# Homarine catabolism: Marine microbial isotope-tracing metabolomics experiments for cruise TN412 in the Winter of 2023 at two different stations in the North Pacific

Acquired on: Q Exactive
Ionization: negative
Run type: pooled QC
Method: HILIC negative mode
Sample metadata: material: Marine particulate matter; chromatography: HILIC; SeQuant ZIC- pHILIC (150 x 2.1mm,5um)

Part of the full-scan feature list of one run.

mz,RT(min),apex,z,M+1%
165.019,18.45,2.4e4,-,-
328.879,18.45,2.1e4,-,-
134.915,18.47,2.9e4,-,-
82.029,18.49,3.5e4,-,-
266.929,18.50,2.2e4,-,-
172.916,18.52,4.4e4,-,-
162.959,18.53,1.3e5,-,-
96.976,18.53,3.5e4,-,-
145.097,18.53,3.1e4,-,-
228.070,18.53,2.1e4,-,-
107.035,18.55,1.5e5,-,-
222.915,18.55,1.1e5,-,-
130.040,18.55,4.5e4,-,-
244.906,18.55,3.0e4,-,-
171.067,18.55,2.9e4,-,-
147.067,18.55,2.6e4,-,-
141.001,18.57,7.4e4,-,-
204.913,18.57,6.3e4,-,-
160.964,18.57,3.5e4,-,-
256.891,18.57,3.3e4,-,-
152.983,18.57,2.4e4,-,-
133.032,18.57,2.2e4,-,-
109.040,18.58,2.3e5,-,-
91.029,18.58,1.9e5,-,-
132.056,18.58,1.5e5,-,-
120.056,18.58,8.1e4,-,-
122.035,18.58,7.6e4,-,-
134.035,18.58,7.6e4,-,-
81.045,18.58,5.6e4,-,-
90.009,18.58,4.6e4,-,-
118.040,18.58,4.0e4,-,-
107.024,18.58,4.0e4,-,-
123.055,18.58,3.9e4,-,-
133.051,18.58,3.6e4,-,-
148.112,18.58,2.6e4,-,-
234.945,18.60,2.5e4,-,-
190.943,18.61,4.2e4,-,-
256.236,18.65,3.9e4,-,-
138.940,18.65,3.7e4,-,-
196.935,18.65,2.6e4,-,-
144.975,18.66,2.8e4,-,-
143.915,18.66,2.4e4,-,-
266.930,18.68,3.1e4,-,-
254.932,18.71,2.9e4,-,-
99.019,18.71,2.5e4,-,-
165.019,18.71,2.2e4,-,-
61.009,18.73,4.1e4,-,-
107.024,18.73,2.9e4,-,-
190.918,18.73,2.9e4,-,-
171.067,18.73,2.6e4,-,-
61.008,18.74,3.2e4,-,-
212.874,18.74,2.8e4,-,-
211.280,18.74,2.6e4,-,-
224.930,18.76,2.5e4,-,-
328.879,18.76,1.8e4,-,-
78.918,18.77,3.5e4,-,-
140.965,18.79,4.1e4,-,-
178.934,18.79,2.6e4,-,-
227.040,18.80,3.5e4,-,-
87.019,18.80,3.4e4,-,-
182.931,18.80,3.0e4,-,-
151.039,18.82,4.1e4,-,-
152.983,18.82,2.4e4,-,-
200.911,18.82,2.4e4,-,-
61.027,18.85,5.7e4,-,-
254.932,18.85,2.8e4,-,-
114.019,18.87,3.8e4,-,-
283.629,18.87,3.1e4,-,-
61.002,18.88,1.0e5,-,-
171.067,18.88,6.4e4,-,-
93.008,18.88,6.1e4,-,-
144.056,18.88,3.5e4,-,-
96.008,18.88,3.4e4,-,-
131.035,18.90,8.9e4,-,-
90.009,18.90,6.4e4,-,-
96.056,18.90,3.0e4,-,-
116.079,18.90,2.6e4,-,-
160.964,18.92,3.4e4,-,-
99.044,18.92,3.3e4,-,-
65.013,18.93,2.2e5,-,-
92.024,18.93,2.0e5,-,-
145.051,18.93,2.0e5,-,-
136.051,18.93,1.5e5,-,-
148.051,18.93,1.4e5,-,-
66.009,18.93,1.3e5,-,-
82.029,18.93,1.2e5,-,-
107.024,18.93,1.2e5,-,-
122.035,18.93,1.2e5,-,-
81.045,18.93,1.1e5,-,-
120.056,18.93,1.1e5,-,-
134.035,18.93,1.0e5,-,-
121.051,18.93,1.0e5,-,-
124.051,18.93,9.7e4,-,-
65.997,18.93,9.5e4,-,-
95.024,18.93,9.4e4,-,-
150.066,18.93,9.3e4,-,-
98.024,18.93,9.3e4,-,-
82.040,18.93,9.1e4,-,-
86.024,18.93,8.8e4,-,-
163.062,18.93,8.8e4,-,-
